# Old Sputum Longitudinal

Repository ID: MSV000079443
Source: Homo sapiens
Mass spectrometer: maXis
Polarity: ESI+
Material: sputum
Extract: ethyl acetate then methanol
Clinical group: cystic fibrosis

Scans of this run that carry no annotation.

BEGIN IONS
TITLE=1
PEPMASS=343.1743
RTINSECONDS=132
110.8832 22
116.0884 50
120.0751 42
136.0626 39
149.0243 35
149.0486 5
170.9247 41
173.0773 52
195.8263 32
198.1047 32
202.0559 28
209.0067 42
212.1102 71
225.0422 42
230.1084 27
239.0577 54
245.1842 100
269.1545 41
270.0758 37
273.9576 58
280.9199 37
284.1604 43
298.8781 39
299.0123 27
309.1808 48
323.2180 35
341.2209 27
343.1714 48
END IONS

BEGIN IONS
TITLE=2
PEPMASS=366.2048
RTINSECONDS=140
53.0582 30
102.0511 75
115.8720 35
116.0605 34
126.0471 33
129.0931 36
141.0602 42
143.9913 36
182.9808 30
186.9448 46
197.1221 100
209.0843 30
210.0867 32
211.0683 32
215.1314 36
223.1361 36
226.1106 35
240.1222 61
240.9069 38
258.1520 48
267.1086 36
267.1677 77
278.9393 36
316.1781 48
318.9044 38
338.1261 38
339.2062 33
361.7332 39
END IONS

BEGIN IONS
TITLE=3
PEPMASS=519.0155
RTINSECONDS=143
158.9657 81
191.1027 79
229.1469 72
244.1294 60
283.1219 29
354.1560 63
354.1977 29
356.2451 13
376.1647 7
407.1515 67
437.1507 67
437.5127 51
453.9988 59
464.0068 83
465.6625 21
478.8533 60
482.9501 39
489.4910 100
500.0187 41
500.4770 39
507.4862 79
509.8180 60
END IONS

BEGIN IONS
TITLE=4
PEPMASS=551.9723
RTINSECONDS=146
127.0808 100
155.0713 40
157.0917 52
173.0746 35
185.0869 96
186.1214 35
191.0667 32
249.9642 41
371.6996 38
375.2021 50
375.7033 44
386.8524 32
388.4506 44
404.7178 41
409.2291 39
423.7209 49
434.2308 32
453.2271 37
461.2077 38
464.7437 40
467.2647 39
468.1726 34
468.2888 36
486.2605 32
499.9335 47
519.7299 42
520.2516 36
522.9369 44
END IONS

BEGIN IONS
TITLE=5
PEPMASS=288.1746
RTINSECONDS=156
74.0513 24
81.0154 31
105.9959 24
114.0481 24
118.0799 29
123.0589 38
128.0994 22
129.0937 25
130.0842 33
138.0822 22
147.1096 30
149.0219 23
155.0170 33
173.1282 46
181.0777 22
185.0997 23
194.0929 27
209.0919 28
229.0986 28
230.1113 62
238.9655 28
245.1043 44
258.1066 53
258.1490 34
261.0920 100
262.0603 24
269.9255 22
275.1111 89
END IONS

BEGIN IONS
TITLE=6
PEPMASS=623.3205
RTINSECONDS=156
127.0798 39
157.0901 100
186.0878 36
198.1305 33
216.0956 26
244.1422 27
256.0180 25
292.1382 26
315.1677 25
324.1595 30
331.1540 38
380.2017 31
414.7092 27
424.4899 36
426.7227 27
448.2391 27
472.2369 50
492.7756 29
518.2980 29
529.2942 28
535.9657 32
536.6219 31
559.6238 25
565.6359 81
568.3125 28
569.0099 33
601.6411 31
613.8092 27
END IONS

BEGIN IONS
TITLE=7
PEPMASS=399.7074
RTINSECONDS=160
102.0469 39
110.0645 38
120.0592 100
166.0573 39
171.1043 25
188.0838 26
210.0955 26
213.0786 31
215.1124 27
215.1339 41
223.1486 50
225.1260 25
231.0928 52
231.1752 24
234.1193 33
251.1453 67
252.1497 40
267.1035 33
279.1003 24
299.2052 26
299.6803 25
304.1640 28
313.1081 25
324.1234 52
334.1535 56
344.1417 25
352.1248 40
383.1872 25
END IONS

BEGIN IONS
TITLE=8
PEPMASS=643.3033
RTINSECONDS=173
202.0502 32
203.0984 100
204.0994 34
213.1545 26
217.1203 25
280.1468 25
334.8816 27
357.0149 29
363.1611 65
371.1705 27
381.2070 36
404.2137 27
422.1196 29
445.2364 26
468.2588 26
478.6831 34
484.2884 40
496.7404 31
505.1921 31
510.2039 33
533.2651 26
543.2380 36
548.4222 27
561.3096 38
596.2459 32
634.7806 26
636.0244 31
640.1755 26
END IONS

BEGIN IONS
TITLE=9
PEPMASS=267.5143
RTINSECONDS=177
85.1133 31
111.0864 46
119.0793 35
120.0722 41
129.0951 100
130.0931 47
137.0623 42
143.1118 76
143.1306 38
147.1116 33
152.1002 31
153.0537 30
153.0882 31
162.9638 27
166.0822 28
167.1146 34
169.0827 31
182.8920 22
196.9107 48
197.1565 31
237.1481 42
240.1296 34
242.1839 41
243.1633 27
248.9210 28
255.0001 24
258.1423 38
260.1893 24
END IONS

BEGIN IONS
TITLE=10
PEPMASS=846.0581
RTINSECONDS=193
226.9533 80
266.1533 97
267.1410 76
359.0966 66
365.6790 88
372.1830 86
405.2022 98
422.2333 98
427.1950 78
458.2216 83
550.2639 68
555.2419 73
564.3018 76
592.3123 100
603.3301 68
607.3439 76
635.2065 68
671.8477 88
685.9735 80
702.7756 71
705.7798 71
710.3167 83
714.4055 66
744.4511 88
794.6232 80
808.0016 73
827.2779 88
844.1061 68
END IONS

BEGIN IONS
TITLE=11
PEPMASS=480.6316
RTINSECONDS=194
101.0686 25
129.0952 36
136.0672 23
143.1122 100
175.0669 26
181.1070 23
186.1157 36
203.0751 23
234.1458 22
237.1375 24
258.1391 23
283.1316 23
319.2276 28
320.1561 25
326.1933 23
348.2035 30
351.1969 24
375.1096 23
398.1010 23
398.2682 28
413.2416 34
428.1495 25
428.2524 23
434.6993 23
436.7474 25
445.0851 26
448.2049 24
456.7110 27
END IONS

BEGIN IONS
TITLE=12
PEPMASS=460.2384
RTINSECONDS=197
120.0729 29
130.0571 28
136.0675 44
187.0666 42
197.1286 31
199.1737 78
205.0847 29
207.0754 29
212.0985 100
226.1516 48
231.1236 32
234.1108 38
261.1302 30
290.0903 33
297.1845 56
322.1993 29
325.1865 63
326.2020 31
330.1730 29
335.3150 33
340.1705 30
344.1820 30
367.1634 30
370.1784 30
376.9461 34
424.0798 31
430.2771 29
443.2362 30
END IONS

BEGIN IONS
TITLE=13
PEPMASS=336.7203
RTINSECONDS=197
55.9221 22
83.0245 24
101.8683 21
120.0772 26
129.0969 65
130.0962 20
139.0424 26
143.1109 100
144.1130 26
145.1275 18
147.1056 20
171.1067 22
172.1102 18
210.0146 25
212.0899 24
225.2153 20
240.1303 20
243.1735 23
244.1758 31
260.1996 50
261.1962 19
264.2063 20
272.1264 29
276.0327 19
292.9096 31
294.0787 28
316.9427 18
323.0569 19
END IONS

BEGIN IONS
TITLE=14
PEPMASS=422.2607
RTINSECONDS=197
93.0128 40
119.0417 42
120.0620 36
164.9100 36
175.1144 41
185.1605 32
187.0999 100
191.1960 40
216.1043 43
216.1378 36
222.1386 33
227.0943 41
227.1213 42
238.9469 38
240.9193 34
251.1515 40
258.0785 40
309.1458 39
310.2101 33
314.1754 33
325.1845 37
356.4062 55
364.2462 35
375.2138 36
381.1682 34
386.1680 38
401.1357 33
405.1543 40
END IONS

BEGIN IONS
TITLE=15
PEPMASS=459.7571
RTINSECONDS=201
120.0751 55
136.0679 100
169.0932 34
183.1154 39
185.8122 41
199.1750 85
201.1886 34
206.0889 41
212.0966 37
215.1327 51
217.1204 36
226.1539 41
235.1183 41
251.0287 34
259.0863 36
263.1291 36
264.1320 36
269.8960 44
279.0945 42
286.1729 41
297.1869 87
334.1794 38
356.6693 40
361.7068 38
375.1561 43
386.4575 36
401.8454 45
451.2388 39
END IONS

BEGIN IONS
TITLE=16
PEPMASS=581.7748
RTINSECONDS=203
120.0667 44
129.0966 43
156.1336 45
189.0809 41
234.1643 43
245.1219 41
272.0313 49
292.1645 42
317.6586 49
319.1355 42
336.6693 44
362.1458 44
380.1436 45
383.1922 48
400.2198 43
450.7191 55
470.2773 43
482.7618 45
486.2652 50
488.2678 48
495.2739 42
497.7742 48
512.1743 42
530.1929 100
548.1895 43
549.2147 42
578.7945 64
580.2457 45
END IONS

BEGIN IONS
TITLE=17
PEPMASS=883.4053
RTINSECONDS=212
132.0978 24
136.0719 20
170.9611 22
229.1571 29
230.1567 18
244.1235 100
245.1295 23
256.0720 22
353.1759 27
366.1473 20
384.0753 26
407.1832 20
415.2696 22
502.2903 21
503.2979 33
609.2825 21
618.3322 18
703.3352 23
708.8121 25
734.3298 27
757.3284 21
763.8907 20
788.8186 23
796.0040 19
797.8574 26
805.3716 19
864.7628 26
881.7810 31
END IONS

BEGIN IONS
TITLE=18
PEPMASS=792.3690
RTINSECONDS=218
120.0772 5
187.0998 10
218.0829 6
226.9473 5
229.1496 100
230.1510 23
239.8857 5
328.2194 7
340.1483 5
344.1486 7
417.2895 6
426.2086 5
432.1685 5
445.4881 6
454.2074 8
455.1923 5
469.7364 6
487.8191 5
557.3146 6
559.2330 12
583.2342 6
583.8066 6
678.2853 5
678.6667 6
698.2501 11
699.2358 5
787.3853 7
788.3767 5
END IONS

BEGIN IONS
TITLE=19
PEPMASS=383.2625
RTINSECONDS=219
113.0503 24
115.0687 10
128.1025 12
137.0879 9
157.1370 9
201.7957 10
231.0570 9
246.1601 9
257.1938 9
266.1794 12
276.1054 10
277.1345 10
284.1435 10
295.7015 13
298.0806 9
304.2065 100
304.7058 43
305.2020 9
307.2178 10
309.1982 10
316.8788 15
338.3784 12
340.0384 11
359.2400 9
381.2225 9
381.3274 9
END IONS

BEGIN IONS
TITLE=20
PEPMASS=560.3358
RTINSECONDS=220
51.9208 49
129.0988 38
136.0672 67
171.0729 40
173.1340 43
188.0617 45
190.0779 41
201.1192 100
203.0582 45
216.8565 44
235.0174 38
245.1467 39
278.1091 40
282.8204 48
302.1752 53
304.1984 40
316.1487 65
317.1510 68
328.1366 38
357.6956 44
358.2188 40
388.6545 44
418.2574 48
420.0945 41
452.2365 58
485.2389 38
512.2100 46
531.2224 40
END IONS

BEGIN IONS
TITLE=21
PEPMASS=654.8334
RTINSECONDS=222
137.0995 24
199.1767 23
228.1656 22
231.1700 25
237.1080 27
277.1575 24
277.8734 23
298.1649 33
310.2063 37
312.1506 26
357.2213 28
411.7278 27
424.2801 23
425.2437 30
438.1987 23
441.3037 100
442.3056 30
446.2398 25
452.8837 28
524.3069 93
540.7517 26
542.3129 26
550.1748 24
557.2486 30
572.2882 24
641.3918 27
652.8161 33
654.8304 37
END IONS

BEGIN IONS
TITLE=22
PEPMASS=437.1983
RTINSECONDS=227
148.0398 20
180.0858 20
181.0804 19
229.0805 19
236.1169 30
238.9624 26
249.0938 27
249.1943 21
260.1475 18
263.0887 18
270.0955 23
274.1355 25
287.0622 17
303.1100 17
304.1292 20
324.2188 18
330.9793 32
353.1723 23
353.6698 25
375.2371 21
385.1920 27
389.6792 22
399.2017 24
405.1505 27
405.2226 21
416.7414 25
429.8064 19
437.1929 100
END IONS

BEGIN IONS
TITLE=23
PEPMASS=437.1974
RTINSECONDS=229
107.0822 97
120.0710 86
135.1011 71
172.0892 63
176.0661 61
187.1379 86
226.0909 76
244.1477 58
275.0894 76
280.1233 71
284.1770 78
300.1244 81
302.0680 85
309.1386 98
315.9091 83
318.1444 88
320.1881 46
322.2241 46
323.6578 88
324.8221 42
336.1460 78
352.0512 41
357.1614 98
359.0250 100
359.1645 95
361.1505 64
368.9161 68
433.2238 73
END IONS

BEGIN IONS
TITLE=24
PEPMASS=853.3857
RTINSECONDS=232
132.9820 33
200.8924 36
226.9504 37
229.1402 36
282.0381 37
310.1673 41
314.0838 32
328.2177 40
329.2188 31
347.1486 42
389.1961 40
428.0592 28
437.1902 100
438.1951 28
439.2035 35
463.2782 42
567.8854 37
606.2270 29
648.7161 45
660.6891 27
689.3599 28
697.9532 40
737.2980 32
757.7939 43
757.8596 34
765.7670 30
774.2578 49
798.3576 30
END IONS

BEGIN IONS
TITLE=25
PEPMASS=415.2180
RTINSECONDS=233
91.0488 28
100.1068 8
119.0786 100
120.0812 32
127.0813 35
133.0577 38
135.0943 23
189.0098 25
195.1420 13
201.1181 33
221.2322 30
230.1930 10
230.2443 6
236.1229 31
292.1373 29
311.1536 23
322.0601 21
332.8641 30
333.0783 24
339.0341 26
352.9816 22
377.2244 21
413.3650 32
END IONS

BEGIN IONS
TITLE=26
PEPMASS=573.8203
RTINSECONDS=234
139.9730 20
171.1489 20
199.1394 15
201.1145 17
215.1081 17
233.1607 14
284.1269 18
284.1504 14
291.1384 17
336.1681 21
344.1805 24
354.8943 15
364.1894 16
381.9300 15
382.3695 15
410.2321 16
426.2172 14
437.1823 26
460.7168 16
474.7416 72
475.2401 100
476.9697 22
477.2696 16
484.2579 15
510.3119 20
517.7952 15
523.3149 20
542.3498 17
END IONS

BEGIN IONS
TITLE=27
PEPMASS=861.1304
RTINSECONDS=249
186.0672 36
265.9587 36
279.1287 40
292.1644 36
297.1162 47
302.1440 100
358.2151 43
390.1661 39
401.2194 53
431.2265 45
431.7507 43
439.1993 40
458.2280 81
459.2914 45
480.7504 50
492.2631 51
495.7520 49
548.2917 38
576.2937 35
603.3011 59
608.1732 40
696.3772 59
697.3758 40
702.3655 36
702.4174 35
734.3567 42
763.6817 35
812.9039 36
END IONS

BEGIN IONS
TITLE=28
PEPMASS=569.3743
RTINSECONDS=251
118.0799 43
184.1481 35
195.0948 29
201.1246 37
202.1210 27
214.1522 25
228.1660 26
229.1134 96
229.1522 100
230.1523 24
242.1509 32
243.1511 29
302.1582 33
341.2725 24
342.1956 24
347.8794 30
399.2653 28
406.2566 31
422.0299 30
425.2321 28
440.3193 53
445.9464 27
456.3191 24
456.7583 32
464.6712 28
470.2545 24
505.2774 27
524.3214 27
END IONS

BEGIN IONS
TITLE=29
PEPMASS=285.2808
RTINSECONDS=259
107.0781 40
113.0516 100
132.0773 55
133.0944 52
143.0783 16
148.9927 30
158.8481 23
194.9225 46
203.0979 31
204.9024 51
211.0279 48
248.0837 46
265.0576 17
END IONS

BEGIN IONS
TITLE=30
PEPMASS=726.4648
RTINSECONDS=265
94.0538 13
161.0872 15
171.1041 14
223.9213 11
245.1965 15
249.1282 12
255.0954 15
270.9788 12
285.0800 12
292.8210 11
311.1483 13
312.2479 86
313.2551 29
418.1638 13
437.1918 100
438.2059 19
439.1950 11
475.2374 11
486.2605 12
523.1235 13
535.2791 13
542.2568 16
551.7958 14
558.7388 13
581.3242 12
591.2186 12
702.3381 12
724.8340 18
END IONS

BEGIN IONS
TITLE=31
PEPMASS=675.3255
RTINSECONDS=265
102.0591 37
182.0749 27
187.1379 26
212.1014 22
277.1842 18
299.0844 19
300.1485 26
312.2422 26
316.1497 32
404.0697 36
437.1502 27
437.1904 100
438.1959 28
447.2704 20
455.1775 26
456.8812 22
478.2477 24
504.8030 20
505.2814 28
519.3489 22
548.9487 19
580.8206 25
601.7382 26
619.0743 30
619.8467 34
629.4084 26
641.0012 33
671.7602 20
END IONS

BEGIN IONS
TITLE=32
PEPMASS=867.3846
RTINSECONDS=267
136.0695 10
143.1116 13
218.8710 14
225.1287 13
226.9458 10
227.8744 10
267.1280 11
297.9191 11
300.1830 11
344.1745 13
437.1966 12
438.2032 11
449.8576 12
453.1647 100
454.1672 48
455.1636 10
458.3239 11
573.8174 11
589.9760 11
601.7919 15
666.3208 12
708.3298 14
728.9266 13
768.7038 11
787.7513 10
801.9026 14
803.0073 13
865.2656 9
END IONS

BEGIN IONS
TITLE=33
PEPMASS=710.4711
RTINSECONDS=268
103.9877 11
120.0728 11
122.0540 14
157.0423 11
215.1284 13
220.0559 9
256.1451 8
296.2560 10
334.1392 9
341.2538 9
373.2239 9
389.1763 8
402.4117 8
437.1928 100
438.1964 56
439.1893 18
454.2908 10
471.1864 8
483.2905 9
485.2476 17
494.8442 12
584.3981 12
584.7637 8
621.8098 8
633.2175 10
673.0137 16
676.2123 10
706.3138 12
END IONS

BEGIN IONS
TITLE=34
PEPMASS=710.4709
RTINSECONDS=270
110.0634 12
120.0598 11
159.0830 10
171.0937 12
183.1396 11
197.1174 14
203.0894 15
230.0722 9
242.1747 10
242.9183 11
327.2327 10
348.0647 16
356.9134 13
399.8775 11
437.1934 100
437.2542 9
438.1926 63
439.1993 12
440.1921 10
447.9861 10
450.8837 13
468.9995 13
480.7180 10
482.3071 9
551.6323 12
561.0032 15
572.2697 10
575.3293 11
END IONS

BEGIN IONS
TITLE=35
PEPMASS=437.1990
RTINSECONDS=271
97.1038 43
104.8661 50
123.1070 47
155.9298 45
184.0967 47
189.0125 35
226.9174 51
228.1328 54
237.9086 72
253.9845 37
272.2183 32
273.0790 40
298.9159 42
303.1128 100
305.1152 43
319.2491 59
333.3978 38
338.9387 58
348.8186 48
348.8892 41
358.3356 42
363.2217 48
384.9491 45
385.8748 71
399.1935 37
419.2672 42
424.6946 40
435.1766 39
END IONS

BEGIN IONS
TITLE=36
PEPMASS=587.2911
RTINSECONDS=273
129.0942 25
164.9125 20
166.0540 14
172.0866 18
173.0711 16
177.0760 26
185.1753 22
227.0132 18
230.9057 24
248.2872 16
261.1429 16
327.8915 18
332.7840 25
367.1718 18
389.2234 23
394.9316 14
422.7900 17
430.8336 13
435.8823 14
437.1907 100
437.2374 18
438.1989 44
445.3117 23
460.2254 12
504.2800 14
504.9683 14
546.1041 16
579.8092 14
END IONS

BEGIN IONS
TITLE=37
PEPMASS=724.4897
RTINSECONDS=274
107.9569 18
137.0762 23
156.9799 22
200.1428 24
211.1057 20
216.1626 24
229.1073 19
238.1509 19
244.1259 21
291.1551 24
299.1806 19
300.1966 20
307.1444 19
311.1532 21
312.2421 19
317.9030 19
382.1940 29
437.1930 100
438.1852 70
456.2178 23
470.1978 25
510.7608 24
532.9385 20
571.7507 19
572.8168 18
582.2736 24
611.3955 25
617.2141 18
END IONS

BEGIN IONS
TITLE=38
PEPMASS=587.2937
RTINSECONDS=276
172.0918 23
172.1101 22
173.0787 28
185.0102 32
213.1545 18
227.0972 17
229.0532 23
256.1578 23
261.0497 25
291.8005 20
295.1064 28
327.2182 27
368.2019 24
375.2136 15
387.4043 16
416.9888 16
419.7438 24
425.8432 18
437.1880 100
438.1934 34
439.1908 18
458.9076 20
474.7820 20
493.7737 18
498.9153 19
522.8367 18
553.7884 21
560.2446 22
END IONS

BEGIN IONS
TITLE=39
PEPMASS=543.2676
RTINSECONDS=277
107.9652 13
137.0763 11
158.9529 11
255.8681 10
268.8215 8
269.8762 9
272.9145 6
282.1382 10
300.9107 11
308.2543 8
335.1400 9
336.8832 9
361.7557 13
389.8123 6
391.1805 7
395.8494 7
432.2347 13
435.7867 11
437.1914 100
437.2374 10
438.1920 32
439.1862 11
440.3422 10
451.4836 13
456.3157 10
458.9033 11
468.2371 10
480.8486 11
END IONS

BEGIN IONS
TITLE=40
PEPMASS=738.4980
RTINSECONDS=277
134.9947 17
184.0632 24
184.1101 22
202.0840 38
225.1674 22
258.1071 16
313.1323 23
324.2128 19
358.7461 20
374.8245 28
383.2567 21
391.2710 22
397.2400 17
398.8992 18
437.1921 100
437.2374 25
438.1856 47
442.2104 18
449.2501 16
453.1677 21
460.8402 24
513.2820 17
519.1584 20
530.8784 19
577.4307 21
615.3375 26
620.1191 21
638.6962 19
END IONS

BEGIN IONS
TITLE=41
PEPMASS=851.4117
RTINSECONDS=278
107.9631 4
187.1352 5
213.8376 4
306.2525 5
335.1728 4
366.2766 4
386.0115 4
424.2681 4
432.1479 4
434.7989 5
437.1118 5
437.1914 100
437.2832 4
437.8076 5
438.1953 23
439.2015 7
440.0584 4
474.9337 4
477.1302 5
543.2393 4
548.1425 4
550.2825 4
566.3311 4
640.6536 4
755.4294 5
808.0067 10
808.0799 4
809.0156 6
END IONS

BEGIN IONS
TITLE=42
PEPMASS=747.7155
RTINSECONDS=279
104.0445 31
132.0932 51
158.7974 55
160.0761 42
274.1517 60
295.1440 60
340.7761 34
361.2677 42
372.8857 30
437.1862 100
438.1971 46
442.0724 14
444.0113 45
446.2611 30
460.8574 48
548.2635 43
587.2922 31
618.2775 12
631.9565 60
632.2266 37
639.3098 40
668.9836 34
686.1247 25
690.7393 42
703.8573 45
709.4050 42
723.1102 37
744.5977 31
END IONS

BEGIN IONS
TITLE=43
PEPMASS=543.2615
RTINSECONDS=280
116.9905 9
119.0417 9
127.0655 13
184.0778 14
187.1298 19
190.0999 11
245.1218 12
265.1741 8
283.0179 10
295.1852 15
314.2142 13
329.1719 11
360.1041 14
382.8636 14
385.9765 11
418.9251 11
426.8745 13
437.1908 100
437.3084 13
438.1962 26
439.1909 15
440.2130 8
461.7934 13
469.0513 13
470.8455 14
480.0334 12
541.1266 11
541.2891 11
END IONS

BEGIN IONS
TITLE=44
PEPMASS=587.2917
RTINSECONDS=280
83.9918 22
151.0763 15
157.0498 12
173.0733 11
173.0956 13
174.0760 16
191.1190 11
194.0955 13
226.1448 18
252.0509 12
258.0912 11
269.0109 8
287.8750 18
353.1348 18
375.9386 12
376.8843 11
394.2204 9
404.8060 11
434.8530 8
437.1916 100
437.2377 28
438.1974 26
439.1909 13
442.8635 9
460.1617 9
487.2219 8
511.2605 10
522.8643 11
END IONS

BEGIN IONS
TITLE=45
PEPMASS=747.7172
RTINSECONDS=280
107.9632 26
182.0750 31
204.0915 28
205.1132 35
205.1388 24
330.3388 30
342.1991 26
437.2000 100
437.4374 24
438.2042 62
441.0441 28
442.2524 23
444.2672 33
457.7705 31
547.8120 23
551.9315 27
563.8011 24
601.1870 25
616.8390 29
638.7468 26
660.7197 25
680.1191 26
687.9345 23
716.3214 29
716.8167 29
725.2735 27
729.3137 32
744.5790 24
END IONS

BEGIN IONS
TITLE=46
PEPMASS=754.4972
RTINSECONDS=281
142.0474 27
188.1001 39
213.1575 33
217.0735 23
226.9535 40
277.1115 30
314.1720 27
317.8395 24
337.1006 38
339.2136 28
340.2766 71
341.2861 27
389.3022 28
397.1214 29
419.7238 33
436.2026 23
437.1907 100
438.1925 22
439.1995 25
465.2459 22
475.7670 39
490.9973 23
493.0670 37
503.2133 27
548.8278 22
601.0117 32
643.2955 23
695.1547 31
END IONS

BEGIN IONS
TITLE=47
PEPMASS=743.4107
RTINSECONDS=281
107.9632 21
137.0647 16
181.1339 28
184.0685 57
185.0726 21
189.0837 19
226.9475 20
339.2796 17
437.1913 100
438.1902 24
439.1994 20
446.9763 23
455.1821 17
462.1956 19
499.2135 16
511.1212 20
519.6168 19
570.6910 25
581.7515 16
599.0818 16
601.4459 26
614.7855 25
623.2746 18
627.0602 14
655.2186 15
681.4968 16
706.4625 17
728.6694 17
END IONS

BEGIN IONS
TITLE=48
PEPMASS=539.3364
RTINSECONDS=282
119.0808 39
124.0736 38
129.0989 27
133.0807 41
143.0688 45
200.9460 33
250.1783 24
311.1220 33
316.1357 29
337.2853 25
340.9784 37
353.0527 23
365.1659 29
383.1870 31
407.2235 41
437.1884 100
438.1327 31
451.1079 29
453.1850 30
457.1324 36
460.4905 38
471.1868 25
479.2493 26
485.1822 31
490.1909 35
493.0626 33
498.4904 39
498.9157 25
END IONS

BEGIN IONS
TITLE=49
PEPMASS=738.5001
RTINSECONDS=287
141.0673 16
158.9605 14
183.1047 19
184.0616 16
186.0781 14
258.9998 22
262.0988 16
295.0656 15
325.2779 22
351.1673 17
399.2294 20
437.0963 18
437.1918 100
438.1973 30
439.2119 18
455.1777 12
482.5126 21
544.8081 16
546.8905 12
577.1252 18
598.8528 24
604.1371 16
606.9081 15
623.0609 18
640.1606 20
645.3002 18
665.0994 20
702.0379 17
END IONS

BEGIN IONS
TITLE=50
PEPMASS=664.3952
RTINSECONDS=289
129.9820 11
133.0646 12
209.7783 14
230.8787 13
249.1503 9
287.0554 9
303.1547 14
316.1463 7
321.1360 9
356.3763 9
366.9320 13
392.8708 9
393.8888 11
436.7762 5
437.1917 100
438.1866 27
438.4117 9
439.0702 7
439.2020 10
440.0337 5
441.1780 7
476.2704 7
513.1337 12
522.1641 11
576.1888 5
584.0379 9
602.3097 6
615.1307 6
END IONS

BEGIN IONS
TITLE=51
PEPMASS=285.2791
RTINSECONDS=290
53.0466 32
79.1069 38
106.0750 100
109.0887 33
111.0362 38
118.9744 28
132.0750 32
135.0746 35
216.0283 40
220.9660 23
226.1958 30
226.2467 32
231.0148 16
242.9308 34
243.0704 27
247.8832 11
270.2711 53
END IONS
